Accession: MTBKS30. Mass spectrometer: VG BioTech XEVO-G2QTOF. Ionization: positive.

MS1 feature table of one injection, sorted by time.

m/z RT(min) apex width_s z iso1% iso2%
593.311 4.96 1.0e3 0 - - -
201.164 4.96 7.3e2 7 - - -
547.205 4.96 7.0e2 1 - - -
531.202 4.96 6.0e2 2 - - -
303.236 4.96 5.7e2 1 - - -
637.306 4.96 1.3e3 2 1 44 -
391.123 4.96 6.9e2 2 - - -
535.248 4.96 5.8e2 1 - - -
311.238 4.96 6.2e2 1 - - -
735.315 4.96 1.1e3 3 1 30 -
485.256 4.96 8.2e2 3 - - -
594.302 4.96 6.4e2 1 - - -
551.234 4.96 1.1e3 2 - - -
453.262 4.97 7.2e2 2 - - -
1263.654 4.97 1.3e3 2 - - -
285.223 4.97 8.0e2 1 - - -
576.294 4.97 1.1e3 0 - - -
1193.546 4.97 1.1e3 1 1 43 -
535.234 4.97 8.0e2 1 - - -
407.284 4.97 7.7e2 1 - - -
593.294 4.97 1.3e3 1 - - -
814.294 4.97 1.3e3 2 - - -
567.234 4.97 7.3e2 2 - - -
425.303 4.97 1.4e3 3 - - -
346.239 4.97 7.8e2 1 - - -
425.309 4.98 1.0e3 1 - - -
314.142 4.98 1.0e3 2 - - -
299.237 4.98 2.0e3 4 - - -
585.343 4.98 1.2e3 4 1 35 21
1264.651 4.98 7.2e2 1 - - -
1262.645 4.98 1.8e3 2 - - -
576.302 4.98 1.5e3 2 1 51 -
281.227 4.98 9.7e2 4 - - -
407.289 4.98 7.2e2 3 - - -
1083.485 4.98 7.0e2 1 1 75 -
280.637 4.98 6.6e2 1 - - -
646.364 4.98 1.8e3 1 - - -
269.190 4.98 1.1e3 3 - - -
992.395 4.98 6.5e2 2 - - -
535.245 4.98 6.4e2 2 - - -
